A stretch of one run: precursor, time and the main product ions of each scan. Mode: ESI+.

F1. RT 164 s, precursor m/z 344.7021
70.0636 2
86.0973 7
110.0710 3
116.0674 3
124.0400 2
157.1334 5
158.0911 3
175.1189 6
183.1122 2
201.1227 8
213.0655 19
241.0633 3
259.1371 4
269.0531 6
325.1178 6
343.1288 100

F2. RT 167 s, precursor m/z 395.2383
86.0925 3
120.0800 3
185.1634 3
201.1246 2
204.0878 7
216.0866 100
217.0883 14
218.1015 5
225.0647 4
230.1029 11
240.0867 53
241.0893 11
242.0976 2
246.0979 14
248.1648 2
258.0983 5
268.0820 5
269.0900 3
272.1139 7
300.1084 61
301.1104 11
333.1291 2
343.1145 2
361.1277 3
393.1508 5
393.2079 3

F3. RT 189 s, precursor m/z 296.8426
95.0594 5
98.0240 5
110.0708 100
116.0697 5
120.0543 5
138.0659 7
159.0672 5
164.1172 12
175.0385 12
175.1197 17
178.1326 27
179.1364 9
185.1015 5
206.1264 6
209.1373 4
214.0607 5
219.1209 4
223.1558 9
225.1022 5
233.1407 6
250.1672 6

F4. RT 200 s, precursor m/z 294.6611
84.0804 5
103.0525 10
120.0791 100
121.0814 12
129.1019 8
130.0657 3
130.0853 7
147.1120 9

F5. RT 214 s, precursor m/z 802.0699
129.1011 12
136.0751 22
147.1122 10
219.0790 19
230.1125 12
233.1455 16
234.1434 18
237.1226 12
247.0715 34
265.1172 29
304.0957 100
305.0975 17
313.1855 20
375.1697 20
384.2278 16
396.2095 18
403.1644 37
404.1657 16
418.2669 16
538.2316 10
546.3207 17
566.2289 14
621.2617 11
659.4069 19
660.4145 10
729.3106 13
730.4518 23
731.4501 12

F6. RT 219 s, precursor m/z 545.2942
86.0952 14
110.0689 4
120.0790 10
125.0698 5
136.0737 100
137.0774 11
143.1174 5
158.0934 5
159.0926 12
171.1135 5
175.1176 8
183.1128 5
183.1513 5
199.1820 4
228.1334 5
237.1221 4
249.1584 7
250.1182 4
256.1422 8
269.1270 4
278.1127 22
279.1110 5
284.1373 10
286.1481 7
363.1976 8
391.1963 6
455.1971 5
489.2587 6

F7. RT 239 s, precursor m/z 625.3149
86.0948 3
157.1324 3
393.9680 3
455.9842 2
475.9942 2
477.9868 5
540.0045 13
541.0054 2
558.0150 3
622.0267 100
623.0303 27

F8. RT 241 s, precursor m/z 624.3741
393.9701 2
455.9853 2
477.9870 4
540.0042 11
558.0154 4
622.0274 100

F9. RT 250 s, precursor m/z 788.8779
86.0951 16
120.0782 4
136.0747 100
137.0767 10
182.0811 7
199.1796 4
227.1013 13
235.1170 18
249.1590 13
261.1238 7
277.1503 6
299.1351 4
340.1860 7
342.2004 4
345.1432 30
346.1450 7
380.1725 21
398.1837 5
408.1960 5
503.2287 5
545.2579 7
559.7636 8
560.7709 6
642.2883 5
708.3190 5
762.3409 5
779.3474 16
780.3512 10

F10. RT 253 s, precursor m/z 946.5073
141.0169 31
145.0485 7
149.1306 6
159.0271 12
163.0589 22
177.0382 8
177.1626 5
189.1631 5
201.1623 8
203.1787 7
215.1778 8
219.1730 8
245.1887 5
381.3147 9
403.3349 10
409.3442 6
421.3452 84
422.3490 27
423.3570 10
439.3557 100
440.3588 30
441.3635 6
457.3666 16
458.3695 5
553.3875 5
571.3970 9
597.3762 7
615.3861 6

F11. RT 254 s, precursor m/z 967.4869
86.0970 1
296.1996 1
343.0597 1
349.1418 1
357.2502 1
361.0742 6
362.0777 2
629.4020 4
630.4087 1
631.2918 1
631.4058 1
747.8270 1
795.4381 1
795.9344 1
957.5775 1
965.4460 1
967.4878 100

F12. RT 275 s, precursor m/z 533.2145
142.9371 100
144.9329 5
357.2419 4
411.2473 7
412.2594 3
412.3010 8
413.2703 3
415.3263 3
417.2246 3
453.1635 2
531.1967 16
533.2104 7

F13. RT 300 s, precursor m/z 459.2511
85.0305 5
97.0646 5
103.0364 6
143.0857 5
162.1112 100
163.1150 5
255.0911 5
256.1369 6
315.1281 4
316.1600 5
400.1775 12
401.1821 5
456.1686 6
457.1822 4

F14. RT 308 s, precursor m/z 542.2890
103.0367 3
162.1112 100
163.1155 11
339.1738 4
381.1805 3
483.2146 11
484.2191 2

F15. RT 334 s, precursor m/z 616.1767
125.9889 4
162.1113 9
164.9187 4
186.9611 4
252.9285 5
290.9283 4
331.9482 6
333.9476 3
351.9567 4
373.2234 4
393.9716 11
413.9724 6
415.9734 6
455.9822 7
475.9930 8
477.9875 19
540.0037 34
555.1620 6
557.1609 45
558.0145 16
558.1634 17
614.1780 9
616.1768 100

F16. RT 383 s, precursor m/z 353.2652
93.0685 5
296.2915 6
336.3223 26
337.3223 5
353.2652 100

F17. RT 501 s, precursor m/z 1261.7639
126.0533 3
138.0538 3
144.0645 3
168.0651 3
186.0752 25
187.0779 2
204.0854 49
205.0899 3
366.1382 100
367.1414 15
368.1446 3
554.5128 2
572.5245 6
573.5289 3

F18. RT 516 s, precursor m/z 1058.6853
145.0520 2
264.2657 4
265.2555 3
272.2571 4
282.2798 21
283.2807 3
300.2900 10
314.2658 3
344.2760 2
506.4868 2
536.5026 12
537.5034 7
554.5145 72
555.5165 27
556.5167 6
572.5235 100
573.5275 41
574.5287 10

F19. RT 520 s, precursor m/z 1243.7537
126.0542 4
138.0532 5
144.0642 4
168.0651 3
186.0750 27
204.0853 55
205.0881 5
366.1381 100
367.1414 17
368.1444 3
518.4918 3
536.5029 6
537.5070 2

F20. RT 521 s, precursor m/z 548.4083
155.0091 25
216.9202 21
298.3433 24
376.3949 100
377.3932 33
394.4061 39
503.3480 21
531.4081 14
548.4020 19

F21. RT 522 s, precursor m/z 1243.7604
126.0565 3
138.0542 5
144.0629 4
168.0666 5
186.0748 22
187.0781 4
204.0853 51
205.0891 3
366.1383 100
367.1439 19
368.1427 2
536.5032 9
537.5081 3

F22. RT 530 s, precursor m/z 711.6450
184.8864 6
237.1497 5
367.3158 100
368.3206 22
568.5289 19
569.5407 6
709.4981 8

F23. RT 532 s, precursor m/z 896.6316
252.2673 2
264.2665 8
265.2520 4
272.2562 4
282.2789 38
283.2835 6
300.2875 14
301.2899 2
314.2620 2
318.2983 4
507.4930 2
518.4936 4
536.5038 19
537.5089 4
554.5132 100
555.5177 42
556.5196 10
572.5244 84
573.5275 29
574.5301 8

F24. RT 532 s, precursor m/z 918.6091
184.8858 2
918.6133 100

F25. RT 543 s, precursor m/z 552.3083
142.9372 100
144.9345 3
511.2832 2
550.6281 34

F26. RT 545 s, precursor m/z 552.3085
142.9371 100
144.9329 5
511.2827 3
550.6268 37

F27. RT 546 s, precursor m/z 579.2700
142.9367 27
164.9191 100
166.9204 3
182.9262 2
184.8900 3
262.2504 3
369.3526 2

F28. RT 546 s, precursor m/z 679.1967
142.9370 58
144.9328 5
164.9175 6
200.9538 3
264.2657 9
264.8439 14
270.2779 3
294.2801 3
306.2773 14
312.2854 9
313.2910 2
369.3466 3
511.2872 5
518.4813 4
520.4977 3
521.5029 3
536.5027 9
537.5080 3
538.5170 100
539.5211 27
540.5223 4

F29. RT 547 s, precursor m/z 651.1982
93.0709 5
117.9600 9
142.9373 50
158.9856 7
162.9039 12
164.9184 100
166.9162 6
184.8851 5
197.9141 6
215.9280 8
232.9116 5
238.9384 6
264.8439 74
265.8433 11
266.8434 9
320.8670 5
369.3483 18
425.2489 5
649.3853 5

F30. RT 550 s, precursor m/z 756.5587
756.5592 100

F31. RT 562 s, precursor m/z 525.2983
142.9376 42
184.8882 18
190.9033 4
252.8752 4
284.8176 3
481.2861 6
522.5315 3
522.5969 100
523.2694 3
523.6000 52

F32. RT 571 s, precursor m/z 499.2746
90.9762 18
158.9630 23
184.8920 18
226.9481 19
252.8753 8
497.3847 13
499.2729 100

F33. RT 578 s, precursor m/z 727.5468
158.9616 5
184.8836 4
200.9506 6
216.9216 5
226.9488 11
252.8740 3
320.8639 7
352.8069 3
388.8507 5
431.2761 9
685.4388 17
686.4312 4
724.4992 14
725.5008 3
727.5466 100

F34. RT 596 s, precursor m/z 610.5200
90.9747 4
145.1002 4
158.9649 6
200.9510 54
216.9194 4
226.9521 8
252.2674 8
252.8711 4
264.2684 100
265.2701 16
266.2756 4
279.1546 4
282.2785 20
283.2658 3
336.9246 13
592.5084 5
608.4960 4

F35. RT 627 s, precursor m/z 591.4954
90.9765 6
158.9632 19
184.8846 6
197.0783 6
200.9499 15
216.9231 28
218.9189 8
226.9505 22
237.1109 7
252.2679 16
252.8751 7
264.2681 100
265.2728 30
282.2733 14
293.2057 10
294.2147 6
295.2212 25
296.2254 10
318.8695 5
320.8667 7
323.2574 9
570.5341 8
588.4391 7
588.5516 59
589.4351 14
589.4791 32
589.5552 23
591.4955 91

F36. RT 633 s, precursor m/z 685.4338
80.9479 4
90.9748 6
123.0394 5
158.9627 15
216.9221 16
218.9188 11
226.9503 25
243.9403 6
342.8649 4
560.4992 9
617.5113 5
683.4444 8
683.5494 3
685.4361 100

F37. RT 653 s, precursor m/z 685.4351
685.4349 100

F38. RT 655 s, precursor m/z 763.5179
90.9749 3
101.0698 100
102.0726 5
123.0400 3
158.9613 12
200.9520 3
216.9196 24
218.9192 6
226.9499 50
284.9009 3
336.9223 2
352.8943 8
354.8918 3
362.9258 6
420.8807 5
422.8826 3
430.9114 5
488.8776 3

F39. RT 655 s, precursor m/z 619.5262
90.9742 2
158.9632 3
162.9946 1
207.9855 1
216.9211 4
226.9477 3
289.9402 2
319.2595 1
323.2554 28
324.2589 6
331.9566 1
351.9593 2
352.9433 1
353.9543 1
391.9678 1
393.9701 5
413.9773 2
415.9699 1
455.9867 2
475.9937 2
477.9891 3
540.0088 10
558.0255 3
602.0272 1
616.5857 3
617.4261 1
617.5800 1
619.5262 100

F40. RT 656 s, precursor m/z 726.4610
226.9513 2
685.4352 100
686.4377 49
687.4417 11

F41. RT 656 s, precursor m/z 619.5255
103.0110 4
158.9631 10
200.9507 5
216.9192 14
218.9191 7
226.9499 16
323.2547 23
324.2580 8
331.9511 9
352.9555 4
391.9635 4
393.9686 11
416.9539 4
455.9823 8
457.9944 5
475.9478 3
475.9846 8
477.9964 14
540.0042 51
541.0142 6
558.0143 18
616.5832 12
617.4525 6
617.5927 4
619.5248 100

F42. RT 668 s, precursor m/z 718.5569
158.9639 6
226.9491 14
243.9402 3
253.1425 3
323.1509 2
379.9215 2
650.5715 100
651.5045 3
651.5717 48
652.5759 11
655.6049 3
672.5495 3

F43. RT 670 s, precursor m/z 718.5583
90.9763 10
158.9612 9
200.9518 7
226.9477 37
243.9402 9
343.2224 6
451.1692 5
650.5662 100
651.5762 50
652.5811 12
653.5695 6
716.6379 6

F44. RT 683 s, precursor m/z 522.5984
158.9645 5
181.0821 2
184.9785 2
205.0487 2
226.9510 4
235.1292 4
251.1266 2
256.2616 4
268.2992 12
291.1533 2
298.3459 2
387.2521 3
481.2882 4
506.5247 4
519.3694 2
520.5809 5
522.5985 100

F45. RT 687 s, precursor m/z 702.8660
90.9750 4
158.9632 21
226.9508 100
227.9586 4
228.9532 2
294.9367 4
362.9265 15
430.9156 4
671.3827 2
700.6287 3

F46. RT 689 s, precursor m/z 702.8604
90.9735 7
158.9629 30
200.9519 2
226.9502 100
227.9569 4
294.9380 3
301.1666 2
362.9242 16
430.9111 2
700.6348 3

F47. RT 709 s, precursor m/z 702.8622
90.9772 5
132.9859 2
158.9629 24
200.9517 2
226.9501 100
227.9541 6
294.9411 4
362.9245 14
430.9123 6

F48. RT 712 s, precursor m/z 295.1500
90.9755 100
158.9637 30
179.0665 21
226.9489 4
235.0916 5
235.1273 4
237.1084 17
238.1121 4
293.1393 4

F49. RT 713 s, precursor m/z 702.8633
90.9748 5
158.9624 22
200.9528 2
226.9499 100
228.9533 2
294.9397 6
362.9238 18
430.9121 6

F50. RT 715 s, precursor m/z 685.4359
90.9755 2
132.9868 1
158.9650 3
200.9571 1
216.9221 6
226.9503 9
683.4308 3
683.6271 3
685.4349 100

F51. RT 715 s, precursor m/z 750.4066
158.9637 5
216.9229 6
218.9199 3
226.9507 20
270.9771 2
341.0165 2
352.8943 2
695.3597 3
709.3811 100
710.3850 47
711.3083 3
711.3826 47
712.3831 19
713.3918 4

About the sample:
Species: Mus musculus
Instrument: maXis
Health: unhealthy (Salmonella infected)
Material: feces
Treatment: Salmonella infection
Method: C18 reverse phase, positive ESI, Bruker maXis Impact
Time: day 15
Extract: 50% methanol
Sex: female
Study: SEED - Mouse Fecal Samples
